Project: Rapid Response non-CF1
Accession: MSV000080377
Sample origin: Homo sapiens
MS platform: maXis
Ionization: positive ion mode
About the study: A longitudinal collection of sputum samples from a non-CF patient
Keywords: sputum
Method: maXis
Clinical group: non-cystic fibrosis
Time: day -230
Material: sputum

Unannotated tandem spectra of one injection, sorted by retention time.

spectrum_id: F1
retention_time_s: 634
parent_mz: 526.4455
productMz: [282.2794, 300.2924, 283.2820, 148.9351, 90.9728, 155.1831, 522.8358, 137.1082, 197.1152, 174.1458, 297.1175, 481.3713, 227.9314, 254.3031, 311.1460, 128.9514, 300.3401, 133.0903]
relInt: [100, 38, 35, 20, 17, 16, 16, 16, 16, 15, 15, 15, 14, 14, 14, 14, 14, 13]

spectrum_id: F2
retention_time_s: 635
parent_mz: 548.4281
productMz: [282.2793, 548.4272, 283.2814, 546.4009, 267.1563, 363.1864, 307.1251, 218.1353, 255.1347, 237.2104, 101.0705, 107.0837, 172.9934, 213.0568, 217.0240, 420.2460, 255.0173, 172.1343]
relInt: [100, 35, 27, 10, 9, 7, 6, 6, 6, 6, 6, 5, 5, 5, 5, 5, 5, 5]

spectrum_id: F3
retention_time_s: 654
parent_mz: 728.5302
productMz: [279.0855, 353.1599, 297.0988, 217.0849, 261.0760, 235.0969, 354.1659, 298.0935, 409.2188, 233.0787, 293.2040, 685.4352, 627.5368, 728.5305, 387.1747, 86.0970, 725.5731, 111.0845]
relInt: [100, 80, 63, 26, 23, 22, 22, 21, 21, 21, 20, 20, 19, 19, 19, 17, 17, 17]

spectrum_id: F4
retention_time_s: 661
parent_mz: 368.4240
productMz: [368.4247, 123.0805, 216.1285, 131.1683, 93.0741, 140.9022, 227.0196, 237.1242, 256.2627, 213.1129, 45.0190, 135.0811, 151.0089, 130.1594, 133.1152, 147.0076, 172.1079, 313.3302]
relInt: [100, 14, 13, 13, 13, 11, 11, 11, 10, 10, 10, 10, 9, 9, 8, 8, 7, 7]

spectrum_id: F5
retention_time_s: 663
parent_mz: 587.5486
productMz: [587.5502, 233.0285, 374.0937, 346.7793, 519.2739, 158.9649, 252.8727, 268.9608, 178.0737, 236.9931, 325.8964, 447.2897, 541.3645, 582.6432, 243.1158, 161.1251, 301.0054, 333.3125]
relInt: [100, 15, 10, 9, 8, 8, 8, 7, 6, 6, 6, 6, 6, 6, 6, 6, 6, 6]

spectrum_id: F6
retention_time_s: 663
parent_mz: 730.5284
productMz: [297.0932, 279.0865, 239.0897, 730.5209, 280.0873, 339.2922, 354.1579, 673.4636, 298.1028, 391.2767, 353.1637, 233.0815, 261.0746, 521.3460, 213.1177, 320.8597, 132.9848, 184.0772]
relInt: [100, 96, 63, 63, 56, 42, 40, 39, 38, 36, 35, 31, 30, 29, 27, 27, 25, 25]

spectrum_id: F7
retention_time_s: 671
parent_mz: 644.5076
productMz: [213.0752, 181.0470, 253.0741, 391.2816, 214.0791, 153.0511, 535.3210, 121.0625, 211.0616, 423.2145, 235.0607, 181.0858, 327.1420, 343.2242, 139.0766, 193.0513, 363.1866, 167.0706]
relInt: [100, 60, 31, 27, 24, 22, 22, 20, 20, 17, 17, 17, 17, 16, 16, 16, 15, 15]

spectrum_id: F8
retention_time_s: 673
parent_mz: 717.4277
productMz: [497.2787, 498.2823, 717.4304, 419.2491, 605.5392, 499.2815, 101.0695, 575.5121, 679.0172, 497.2187, 420.2397, 649.4403, 269.1504, 216.9249, 364.1819, 218.9245, 193.1557, 176.0637]
relInt: [100, 34, 25, 15, 15, 13, 12, 12, 10, 10, 10, 9, 9, 9, 9, 9, 8, 8]

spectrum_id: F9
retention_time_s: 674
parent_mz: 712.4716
productMz: [363.1725, 419.2380, 151.1107, 221.1558, 165.0903, 475.2979, 420.2383, 193.1581, 497.2749, 216.9251, 364.1758, 476.3103, 307.1062, 471.1954, 194.1598, 137.0927, 299.1470, 152.1123]
relInt: [100, 74, 55, 35, 32, 31, 23, 22, 22, 14, 13, 13, 13, 13, 12, 11, 11, 10]

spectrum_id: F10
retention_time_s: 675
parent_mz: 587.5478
productMz: [587.5470, 324.3267, 218.9181, 403.1818, 80.9471, 82.9421, 377.3150, 242.8463, 164.0680, 241.9519, 325.3334, 134.0691, 294.0350, 162.9984, 453.3474, 520.2803, 101.0674, 284.8155]
relInt: [100, 14, 13, 13, 13, 13, 12, 12, 11, 11, 11, 11, 11, 10, 10, 10, 10, 10]

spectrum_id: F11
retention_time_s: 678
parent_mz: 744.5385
productMz: [251.0896, 744.5350, 269.1017, 184.0738, 252.0938, 687.4731, 605.5383, 205.0817, 308.1519, 742.5212, 310.1577, 573.3839, 223.0974, 685.5402, 253.1033, 270.1014, 233.0827, 627.4465]
relInt: [100, 93, 83, 37, 23, 18, 16, 15, 15, 14, 14, 13, 12, 12, 12, 10, 9, 9]

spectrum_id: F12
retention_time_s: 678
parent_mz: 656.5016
productMz: [225.0744, 226.0808, 197.0787, 282.1387, 158.9622, 179.0701, 151.0726, 525.2748, 337.2067, 216.9165, 117.0927, 150.0652, 179.1122, 398.3185, 409.3072, 303.1126, 315.1453, 469.2157]
relInt: [100, 34, 21, 21, 19, 19, 15, 15, 13, 13, 13, 12, 12, 12, 11, 11, 11, 11]
